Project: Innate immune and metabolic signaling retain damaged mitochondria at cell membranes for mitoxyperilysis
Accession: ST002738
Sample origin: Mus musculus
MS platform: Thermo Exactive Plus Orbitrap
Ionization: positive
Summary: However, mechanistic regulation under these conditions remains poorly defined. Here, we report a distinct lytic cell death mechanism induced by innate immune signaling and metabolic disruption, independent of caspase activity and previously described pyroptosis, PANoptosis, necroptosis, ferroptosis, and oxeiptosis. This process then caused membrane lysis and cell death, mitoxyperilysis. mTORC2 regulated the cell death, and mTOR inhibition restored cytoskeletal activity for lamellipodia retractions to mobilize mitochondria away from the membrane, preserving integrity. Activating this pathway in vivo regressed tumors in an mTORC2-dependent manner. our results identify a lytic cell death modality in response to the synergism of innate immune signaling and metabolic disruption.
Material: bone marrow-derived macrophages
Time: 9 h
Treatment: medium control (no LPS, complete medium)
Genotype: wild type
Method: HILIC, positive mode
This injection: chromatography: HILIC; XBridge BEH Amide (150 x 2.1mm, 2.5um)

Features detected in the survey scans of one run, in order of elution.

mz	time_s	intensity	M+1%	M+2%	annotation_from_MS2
280.2110	248	1.1e7	-	-	C13H30NO5+
235.1535	248	8.6e6	-	-	C11H23O5+
221.1379	248	8.3e6	-	-
257.1353	248	7.1e6	-	-
243.1196	248	6.3e6	9	-
266.1954	248	5.4e6	11	-
87.0440	248	3.8e6	-	-
460.2531	251	3.0e6	23	-
220.1458	253	1.8e7	12	30
172.1329	253	1.2e7	-	-	C9H17NO2 [M+H]+
324.2370	253	7.8e6	15	-	C15H34NO6+
149.0820	255	1.1e7	8	-
67.0291	255	9.2e6	-	-
107.0602	255	6.1e6	5	-
112.0504	255	3.1e6	-	-
84.0555	258	6.8e6	-	-
271.1507	260	1.3e7	13	-
294.2264	260	8.0e6	14	-	C14H32NO5+
249.1689	260	3.7e6	-	-	C12H25O5+
109.1010	262	4.9e6	-	-
213.1093	267	1.7e7	8	-
236.1850	267	1.2e7	11	-
191.1275	267	8.3e6	-	-	C9H19O4+
257.1352	271	6.5e6	-	-
280.2109	271	4.7e6	-	-
185.1282	274	1.8e7	-	-
221.1047	274	9.2e6	11	31
127.0864	274	8.5e6	-	-
468.4400	274	3.3e6	27	-
440.4087	276	6.5e6	28	-	C27H54NO3+
441.7868	280	6.5e6	40	-
294.8601	280	3.5e6	47	-
281.1375	280	3.4e6	13	-
460.2683	283	7.2e7	28	4	C26H38NO6+
415.2104	283	6.6e7	26	3
273.1665	283	4.3e7	13	1
251.1846	283	4.3e7	13	1
432.2369	283	3.2e7	24	3
488.2997	283	2.7e7	29	5
309.2262	283	1.9e7	15	-	C15H33O6+
296.2422	283	1.6e7	15	-
331.2080	283	1.6e7	16	-
354.2839	283	1.1e7	17	-	C17H40NO6+
119.0854	283	8.0e6	-	-
437.1923	283	6.1e6	24	-
846.4381	283	4.0e6	55	-
199.0938	283	3.1e6	-	-
300.1978	285	1.5e7	36	-
599.3889	285	6.9e6	33	7
72.0682	285	2.9e6	-	-
274.2117	287	6.1e6	-	-
246.1806	287	3.6e6	-	-
201.1231	287	2.7e6	-	-
360.2369	289	2.7e6	-	-
316.2108	292	2.1e8	17	1
122.0963	294	1.8e7	7	1
199.1439	294	7.9e6	10	-	C10H19N2O2+
154.1224	294	3.3e6	-	-
146.1174	296	9.0e6	-	-	C7H16NO2+
86.0963	296	2.9e6	-	-
149.0820	298	7.9e6	-	-
67.0291	298	6.0e6	3	-
176.1053	298	5.2e6	10	-
135.0789	298	4.3e6	-	-
125.0820	298	3.3e6	-	-
164.0737	298	3.0e6	-	-
317.1923	301	1.5e7	14	-
295.2104	301	1.5e7	15	-	C14H31O6+
340.2680	301	9.0e6	16	-
352.2317	301	6.4e6	20	-
259.1507	303	3.9e7	12	1
237.1689	303	3.6e7	12	-	C11H25O5+
282.2265	303	1.4e7	12	-
111.1167	303	1.0e7	-	-	C8H15+
69.0699	303	2.9e6	-	-
316.2106	305	5.5e7	18	-	C16H30NO5+
215.1248	307	1.1e8	10	-
193.1431	307	7.7e7	10	1
187.1438	307	5.8e7	-	-	C9H19N2O2+
238.2005	307	4.5e7	12	-
117.0908	307	1.5e7	-	-
210.1695	307	6.6e6	-	-
231.0986	307	2.7e6	-	-
175.1326	307	2.7e6	-	-
114.0912	310	5.3e8	7	-	C6H12NO+
201.1594	310	7.7e7	-	-
154.1224	310	5.6e7	-	-	C9H16NO+
201.1095	310	5.3e7	-	-
245.1352	310	3.5e7	-	-
157.0834	310	2.6e7	-	-
476.2632	310	2.2e7	32	-
169.1333	310	2.1e7	-	-
297.1323	310	1.9e7	-	-
431.2051	310	9.2e6	-	-
303.1768	310	8.0e6	-	-
133.0646	310	6.0e6	-	-
103.0752	310	5.8e6	-	-
183.1490	310	3.5e6	-	-
410.2735	310	3.1e6	-	-
97.0647	310	3.0e6	-	-
145.1698	312	3.6e7	9	-	C8H21N2+
344.2057	312	1.9e7	-	-	C17H30NO6+
117.1385	312	1.7e7	-	-	C6H17N2+
240.1800	312	1.2e7	-	-
187.0939	312	1.2e7	-	-
135.0803	312	9.2e6	-	-
299.1480	312	8.7e6	-	-
284.2059	312	8.3e6	-	-
208.1904	312	7.4e6	12	-
231.1198	312	6.6e6	-	-
165.0756	312	6.6e6	-	-
100.1119	312	5.4e6	-	-
136.0732	312	4.3e6	-	-
87.0916	312	4.2e6	-	-
453.1872	312	4.2e6	-	-
321.1298	314	3.2e7	-	-
760.5816	314	7.2e6	46	12	PC 34:1, C42H82NO8P [M+H]+
349.1822	314	6.3e6	-	-
758.5658	314	4.7e6	45	-
132.1018	314	3.8e6	-	-
786.5974	314	3.3e6	46	-
344.2267	314	2.9e6	-	-
732.5512	316	9.0e6	43	-
460.2684	316	4.3e6	26	-
754.5320	316	3.8e6	47	-
782.5641	316	2.9e6	47	-
173.0782	319	6.1e7	6	1
151.0963	319	4.9e6	-	-
704.5196	319	2.9e6	37	-
123.0551	321	3.3e8	8	-	C6H7N2O+
185.1145	321	1.7e8	9	1
104.9922	321	1.4e7	2	-
706.5353	321	5.2e6	38	10	PC 30:0, C38H76NO8P [M+H]+
124.0522	321	2.8e6	-	-
728.5177	321	2.8e6	42	-
85.0759	323	6.3e6	5	-
80.9477	323	5.4e6	-	-
129.0520	325	4.5e6	4	-
144.9820	325	4.4e6	5	41
156.1381	341	2.2e8	10	-
83.0602	341	7.9e6	5	-	C4H7N2+
101.0708	344	5.1e6	-	-	C4H9N2O+
163.0976	357	1.4e7	8	-
98.0712	357	9.7e6	-	-	C4H8N3+
99.0552	357	8.9e6	-	-	C4H7N2O+
60.0446	357	6.5e6	5	-
139.0739	357	6.1e6	-	-
179.0925	357	5.4e6	-	-	C8H11N4O+
135.0789	357	4.2e6	9	-
125.0822	357	3.9e6	6	-
161.0819	357	3.6e6	-	-
176.1054	360	6.5e6	10	-
107.0602	369	3.6e6	-	-
271.2623	371	2.7e7	19	1	C17H35O2+
297.2778	371	7.1e6	-	-
82.0524	382	1.2e8	-	-
124.0830	382	1.0e7	-	-
187.1438	384	6.8e7	10	-
149.0820	384	1.0e7	-	-
84.0555	384	9.6e6	-	-
124.0867	387	2.3e8	7	-
85.0395	387	2.4e7	3	4
67.0291	387	7.9e6	-	-
100.0629	387	4.3e6	5	-
72.0682	387	2.8e6	-	-
167.0925	396	1.3e7	-	-
112.0504	398	3.3e6	5	-
101.0344	400	2.7e6	-	-
176.1054	414	7.5e6	8	-
135.0789	414	4.6e6	-	-
123.0789	423	1.5e8	-	-
81.0447	423	4.4e7	-	-
140.0817	423	6.0e6	-	-
83.0558	423	4.6e6	-	-
107.0603	423	3.5e6	-	-
98.0474	423	2.9e6	4	-
83.0558	464	2.7e6	-	-
156.1382	466	6.9e6	8	-
145.1698	469	7.1e6	8	-	C8H21N2+
217.1043	469	6.4e6	8	-
173.0783	478	5.8e6	6	-
117.1385	478	3.5e6	-	-
123.0552	501	4.9e7	7	-	C6H7N2O+
298.0960	515	1.1e7	11	4	5'-methylthioadenosine, C11H15N5O3S [M+H]+
256.8201	541	3.7e6	-	-
254.8231	541	2.8e6	-	-
104.9922	558	1.1e7	-	-
174.9977	558	3.4e6	-	-
196.9795	558	3.0e6	-	-
185.1146	560	2.0e8	9	1
357.0869	560	1.7e7	17	4
160.0426	560	1.0e7	7	4
335.1051	560	8.0e6	17	4	Penicillin G, C16H18N2O4S [M+H]+
176.0705	560	5.0e6	11	-	C10H10NO2+
379.0688	560	3.5e6	15	-
380.1628	562	4.0e6	20	-
85.0760	565	8.7e6	-	-
101.0709	565	4.7e6	-	-
103.0865	565	3.3e6	-	-	C4H11N2O+
80.9478	572	2.5e7	-	-
82.9448	572	8.7e6	-	-
123.0790	572	4.2e6	-	-
198.8620	574	2.7e6	-	-
256.8202	577	3.8e6	-	-
254.8231	577	2.8e6	-	-
196.8649	577	2.7e6	-	-
339.2884	579	3.0e6	22	-	C21H39O3+
533.2846	579	3.0e6	24	-
488.3000	582	3.4e6	34	-
415.2105	582	2.9e6	-	-
104.9922	589	1.0e7	2	-
298.0960	593	5.6e6	11	-	5'-methylthioadenosine, C11H15N5O3S [M+H]+
488.2997	596	3.1e6	-	-
703.5723	615	1.1e8	44	10
725.5543	615	1.8e7	43	9
184.0731	615	3.8e6	6	-
701.5568	615	3.2e6	44	-
783.5123	615	2.8e6	48	38
123.0790	615	2.8e6	-	-
689.5566	617	3.3e6	43	10
675.5406	619	6.8e6	41	9	SM 32:1;O2, C37H75N2O6P [M+H]+
170.0810	622	1.1e7	9	-	C8H11NO3 [M+H]+
400.3410	624	9.4e6	25	-	C23H46NO4+
415.2103	631	4.2e6	-	-
488.2998	631	3.3e6	-	-
89.0596	634	1.0e7	-	-
101.0960	636	2.7e6	-	-	C6H13O+
466.3281	638	5.3e6	23	-	C23H48NO6P [M+H]+
813.6812	641	3.6e6	52	10	SM 42:2;O2, C47H93N2O6P [M+H]+
627.5325	643	5.1e6	49	-
464.3125	643	4.1e6	28	-
731.6035	643	3.5e6	43	14	SM 36:1;O2, C41H83N2O6P [M+H]+
725.5541	645	4.1e6	45	10
242.2836	648	5.2e8	17	1	C16H36N+
703.5720	648	1.0e8	44	9
519.5371	648	1.1e7	36	30
438.2968	648	1.1e7	24	-	LPE O-16:1, C21H44NO6P [M+H]+
184.0731	648	4.3e6	6	-
351.3489	648	4.3e6	19	34
524.3703	650	3.0e7	27	4	LPC 18:0, C26H54NO7P [M+H]+
491.5056	650	1.4e7	29	29
284.3303	650	6.9e6	18	-	C19H42N+
675.5405	650	4.0e6	36	-
400.3410	650	2.7e6	-	-
522.3546	652	1.6e7	26	-
603.5334	652	5.1e6	44	-	C39H72O5 [M+H-H2O]+
214.2525	657	5.5e8	15	1
228.2680	657	8.4e7	17	1	C15H34N+
463.4742	657	2.0e7	31	32
323.3176	657	5.3e6	19	31
508.3752	657	4.2e6	27	-
577.5175	657	2.9e6	38	10
496.3388	659	6.4e7	26	3	LPC 16:0, C24H50NO7P [M+H]+
482.3231	659	1.2e7	22	3
518.3208	659	5.8e6	24	-	LPC 16:0, C24H50NO7P [M+Na]+
790.5560	659	2.8e6	46	-
494.3231	661	3.8e6	24	-
200.2370	664	5.2e7	14	1	C13H30N+
482.3594	664	8.2e6	25	-
480.3074	664	3.3e6	22	-
454.2918	668	4.6e6	21	-	LPE 16:0, C21H44NO7P [M+H]+
468.3074	668	4.3e6	23	-	LPC 14:0, C22H46NO7P [M+H]+
524.3703	673	7.5e6	28	-	LPC 18:0, C26H54NO7P [M+H]+
438.2967	676	3.6e6	22	-	LPE O-16:1, C21H44NO6P [M+H]+
522.3546	678	4.3e6	-	-
98.5119	680	3.1e6	-	-
496.3389	683	2.1e7	27	4	LPC 16:0, C24H50NO7P [M+H]+
300.2887	683	8.3e6	19	-
282.2783	683	4.7e6	16	-
286.3096	683	3.4e6	18	-
339.2882	683	3.2e6	21	-	C21H39O3+
482.3231	685	4.4e6	24	-
143.1178	685	3.5e6	-	-	C7H15N2O+
155.9740	695	4.3e6	-	-
130.1589	697	1.3e7	9	-
583.3227	697	5.9e6	26	5
623.3144	697	3.4e6	28	-
98.5119	697	2.8e6	-	-
192.1744	700	7.7e7	14	1
272.1848	700	2.0e7	14	-	C14H26NO4+
581.3071	700	2.7e6	29	-
116.1069	704	3.7e6	-	-	C6H14NO+
72.0807	704	2.9e6	-	-
155.9740	709	3.3e6	-	-
107.0702	712	1.8e7	-	-	C4H11O3+
248.2214	714	1.4e7	13	-	C13H30NO3+
138.0427	716	3.4e6	-	-
159.0276	716	3.0e6	-	-
137.0456	719	2.6e8	5	-
182.1035	719	6.5e6	6	-
163.1327	721	8.7e7	-	-
113.0344	721	3.4e6	4	-
170.1286	723	3.0e6	-	-	C8H16N3O+
160.1331	730	4.8e6	8	-
268.1033	733	1.2e8	11	1	C10H13N5O4 [M+H]+
136.0617	733	1.0e7	6	-
415.2104	733	3.7e6	23	-
155.9741	733	2.9e6	-	-
309.1112	733	2.7e6	-	-
488.2998	733	2.7e6	-	-
114.0661	735	4.1e7	5	-
138.1277	745	4.9e6	9	-	C9H16N+
146.1175	754	6.0e6	7	-	C7H16NO2+
220.1176	757	2.2e7	10	1	pantothenic acid, C9H17NO5 [M+H]+
153.0406	757	3.8e6	5	-
102.1277	757	2.8e6	7	-
339.2883	759	2.8e6	20	-
171.1489	764	3.0e8	10	-	C9H19N2O+
154.1225	764	8.7e6	8	-	C9H16NO+
265.1783	764	2.9e6	10	31
377.2667	764	2.7e6	-	-
164.1361	766	7.6e6	-	-
583.3229	766	5.3e6	30	-
180.1592	766	4.5e6	-	-
198.0871	766	3.7e6	9	-	C8H12N3O3+
100.1120	771	8.4e6	7	-	C6H14N+
300.2769	778	1.3e7	36	-
129.1021	781	3.7e6	7	-	C6H13N2O+
167.1541	783	6.0e6	-	-	C10H19N2+
158.1539	793	1.5e7	10	-
173.1647	793	6.7e6	12	-
112.0505	793	3.2e6	3	-
118.1225	800	1.1e8	0	-
119.1259	800	8.2e6	4	-
246.1694	800	8.1e6	12	-
202.1799	802	3.9e7	12	-	4-Hydroxy-1-(2-hydroxyethyl)-2,2,6,6-tetramethylpiperidine, C11H23NO2 [M+H]+
199.1803	805	7.1e6	11	-
137.0457	807	1.7e8	5	-	C5H5N4O+
269.0873	807	1.5e7	10	-
183.1490	807	5.1e6	10	-	C10H19N2O+
185.1646	809	3.9e7	11	-	C10H21N2O+
104.1068	826	5.7e8	0	-
105.1101	826	3.1e7	0	-
143.1178	833	6.4e6	7	-	C7H15N2O+
90.0913	838	7.4e6	-	-
232.1539	843	3.6e6	11	-
336.0522	845	4.0e6	-	-
137.0709	845	3.9e6	-	-	C7H9N2O+
177.0433	845	3.8e6	-	-
338.0493	848	7.8e6	-	-
340.0463	848	6.4e6	-	-
179.0404	848	3.6e6	-	-
699.2427	850	5.2e6	30	7
711.0673	853	3.0e6	9	105
188.0704	855	1.1e8	12	1
205.0969	855	5.4e7	11	1	C11H13N2O2+
74.0964	855	3.8e7	5	-
146.0599	855	6.2e6	9	-
118.0651	855	4.9e6	9	-
144.0807	855	3.5e6	10	-
159.0916	855	3.4e6	10	-	C10H11N2+
120.0807	857	3.8e8	9	-	C8H10N+
166.0860	857	3.6e8	10	1	C9H11NO2 [M+H]+
131.0491	857	6.8e6	10	-
149.0596	857	6.5e6	9	-
103.0541	857	6.1e6	8	-
257.9819	857	3.9e6	11	36
174.0582	864	4.8e6	7	5	C7H12NO2S+
132.1018	866	3.1e8	7	-	C6H14NO2+
86.0963	866	1.5e8	0	-
366.1384	866	2.1e7	14	2	C14H24NO10+
87.0997	866	8.8e6	2	2
204.0864	866	6.4e6	8	3
274.0914	866	4.7e6	11	-	C11H16NO7+
223.9978	866	4.6e6	6	25
138.0549	866	4.3e6	8	-	C7H8NO2+
759.9263	866	3.2e6	95	-
248.0421	866	3.1e6	8	31
221.9974	866	3.0e6	-	-
265.0241	866	2.7e6	8	37
186.0759	866	2.7e6	10	-
265.1111	869	3.3e7	13	4	C12H17N4OS+
218.1383	869	3.3e7	11	-
112.0504	869	2.2e7	3	1
122.0712	869	1.8e7	7	-	C6H8N3+
144.0477	869	7.7e6	3	-
244.0922	869	7.0e6	8	-
699.2429	873	3.4e6	29	7	C27H43N2O19+
358.9786	876	3.3e6	-	-
112.8956	881	1.0e8	-	-
114.8929	881	4.9e7	-	-
201.0885	881	1.2e7	8	7
262.7574	881	9.3e6	-	-
336.6897	881	8.5e6	-	-
260.7602	881	7.0e6	-	-
338.6870	881	5.8e6	-	-
116.8908	881	5.5e6	-	-
334.6924	881	5.4e6	-	-
186.8281	881	5.3e6	-	-
264.7548	881	4.1e6	-	-
188.8253	881	4.0e6	-	-
132.1018	888	1.7e8	7	-
86.0963	888	1.1e8	5	-	C5H12N+
138.0548	888	4.6e6	8	-	C7H8NO2+
223.9978	888	2.8e6	-	-
69.0699	888	2.7e6	-	-
152.0566	890	4.9e6	-	-	C5H6N5O+
204.0864	890	4.6e6	9	-	C8H14NO5+
218.1383	895	1.1e7	-	-
131.1178	895	8.0e6	-	-
